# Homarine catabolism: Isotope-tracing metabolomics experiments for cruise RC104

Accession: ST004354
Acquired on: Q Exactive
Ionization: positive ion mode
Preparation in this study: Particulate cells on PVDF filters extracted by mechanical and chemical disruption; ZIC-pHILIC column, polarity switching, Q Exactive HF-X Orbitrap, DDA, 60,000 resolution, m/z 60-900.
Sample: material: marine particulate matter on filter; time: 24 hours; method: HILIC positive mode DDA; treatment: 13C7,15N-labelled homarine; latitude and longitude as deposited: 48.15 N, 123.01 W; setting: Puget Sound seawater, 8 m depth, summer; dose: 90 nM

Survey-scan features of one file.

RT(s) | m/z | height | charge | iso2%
1466 | 474.8251 | 1.3e4 | - | -
1466 | 86.0969 | 1.3e4 | - | -
1467 | 226.0529 | 1.3e4 | - | -
1469 | 134.1175 | 3.8e4 | - | -
1469 | 261.9457 | 2.6e4 | - | -
1469 | 112.0759 | 1.5e4 | - | -
1469 | 102.0665 | 1.4e4 | - | -
1469 | 166.0128 | 1.3e4 | - | -
1469 | 103.5512 | 1.2e4 | - | -
1470 | 125.0709 | 3.4e4 | - | -
1470 | 165.0302 | 2.9e4 | - | -
1470 | 78.9562 | 2.6e4 | - | -
1470 | 100.0508 | 2.0e4 | - | -
1470 | 550.8252 | 1.7e4 | - | -
1470 | 230.0843 | 1.4e4 | - | -
1470 | 100.9505 | 1.4e4 | - | -
1470 | 250.9327 | 1.1e4 | - | -
1471 | 218.9550 | 2.4e4 | - | -
1471 | 164.1361 | 1.8e4 | - | -
1471 | 144.0766 | 1.7e4 | - | -
1473 | 179.0102 | 4.4e4 | - | -
1473 | 164.9619 | 3.6e4 | - | -
1473 | 142.9961 | 3.1e4 | - | -
1473 | 123.0097 | 2.9e4 | - | -
1473 | 163.9961 | 2.3e4 | - | -
1473 | 139.9629 | 2.1e4 | - | -
1473 | 167.0094 | 1.8e4 | - | -
1473 | 166.9218 | 1.7e4 | - | -
1473 | 294.9116 | 1.6e4 | - | -
1473 | 316.0437 | 1.6e4 | - | -
1473 | 254.9314 | 1.5e4 | - | -
1473 | 188.9787 | 1.3e4 | - | -
1474 | 286.9241 | 2.4e4 | - | -
1474 | 111.5411 | 1.7e4 | - | -
1474 | 62.0493 | 1.5e4 | - | -
1475 | 75.0640 | 4.6e4 | - | -
1475 | 101.0349 | 2.3e4 | - | -
1475 | 142.0142 | 2.1e4 | - | -
1475 | 98.0604 | 2.0e4 | - | -
1475 | 126.0662 | 1.8e4 | - | -
1475 | 100.0872 | 1.4e4 | - | -
1476 | 125.0708 | 3.9e4 | - | -
1476 | 482.8419 | 2.3e4 | - | -
1476 | 99.0920 | 2.2e4 | - | -
1476 | 175.0534 | 2.1e4 | - | -
1476 | 245.9351 | 1.7e4 | - | -
1477 | 128.5765 | 3.7e4 | - | -
1477 | 131.0813 | 3.0e4 | - | -
1477 | 114.9680 | 2.9e4 | - | -
1477 | 84.0449 | 2.7e4 | - | -
1477 | 245.9270 | 2.3e4 | - | -
1477 | 157.1334 | 2.2e4 | - | -
1477 | 164.0334 | 2.1e4 | - | -
1478 | 116.0707 | 2.5e4 | - | -
1478 | 109.0762 | 2.2e4 | - | -
1478 | 96.0447 | 1.4e4 | - | -
1480 | 93.0218 | 4.2e4 | - | -
1480 | 294.9113 | 3.6e4 | - | -
1480 | 180.9894 | 2.6e4 | - | -
1481 | 144.1381 | 3.3e4 | - | -
1481 | 112.0871 | 3.2e4 | - | -
1481 | 126.0774 | 2.9e4 | - | -
1481 | 136.0214 | 2.8e4 | - | -
1481 | 214.9022 | 2.7e4 | - | -
1481 | 111.0555 | 2.6e4 | - | -
1481 | 292.8759 | 2.5e4 | - | -
1482 | 228.9405 | 3.9e4 | - | -
1482 | 128.1184 | 3.7e4 | - | -
1482 | 124.0374 | 3.6e4 | - | -
1482 | 170.0268 | 3.1e4 | - | -
1482 | 130.0973 | 2.9e4 | - | -
1483 | 162.9994 | 3.9e4 | - | -
1483 | 238.0670 | 3.1e4 | - | -
1483 | 233.1220 | 3.1e4 | - | -
1483 | 376.8774 | 3.0e4 | - | -
1483 | 124.0968 | 2.7e4 | - | -
1483 | 310.9059 | 2.7e4 | - | -
1483 | 62.9731 | 2.1e4 | - | -
1483 | 80.9484 | 1.9e4 | - | -
1484 | 832.3118 | 4.3e4 | - | -
1484 | 79.0184 | 3.2e4 | - | -
1484 | 392.8549 | 3.2e4 | - | -
1484 | 102.5358 | 2.0e4 | - | -
1484 | 128.9740 | 3.6e4 | - | -
1484 | 142.0974 | 3.6e4 | - | -
1484 | 234.0767 | 3.4e4 | - | -
1484 | 502.8289 | 3.4e4 | - | -
1484 | 107.0705 | 3.2e4 | - | -
1485 | 114.0664 | 4.3e4 | - | -
1485 | 285.9275 | 2.8e4 | - | -
1486 | 426.8488 | 4.2e4 | - | -
1486 | 294.9117 | 3.5e4 | - | -
1486 | 137.0821 | 3.2e4 | - | -
1486 | 206.9143 | 3.1e4 | - | -
1488 | 312.8826 | 4.0e4 | - | -
1488 | 402.8627 | 3.7e4 | - | -
1488 | 131.1178 | 3.6e4 | - | -
1488 | 245.9271 | 3.5e4 | - | -
1488 | 129.0903 | 2.8e4 | - | -
1488 | 186.9119 | 2.5e4 | - | -
1488 | 728.3209 | 2.4e4 | - | -
1489 | 292.8760 | 4.1e4 | - | -
1489 | 122.0713 | 3.7e4 | - | -
1489 | 213.2813 | 3.2e4 | - | -
1490 | 250.8915 | 3.5e4 | - | -
1490 | 63.1119 | 2.7e4 | - | -
1491 | 179.0103 | 2.8e4 | - | -
1492 | 206.9432 | 4.2e4 | - | -
1492 | 334.8980 | 2.2e4 | - | -
1493 | 572.8506 | 2.9e4 | - | -
1494 | 438.8646 | 4.1e4 | - | -
1494 | 110.0715 | 3.2e4 | - | -
1494 | 677.8139 | 2.9e4 | - | -
1495 | 850.7853 | 4.4e4 | - | -
1495 | 168.3792 | 3.8e4 | - | -
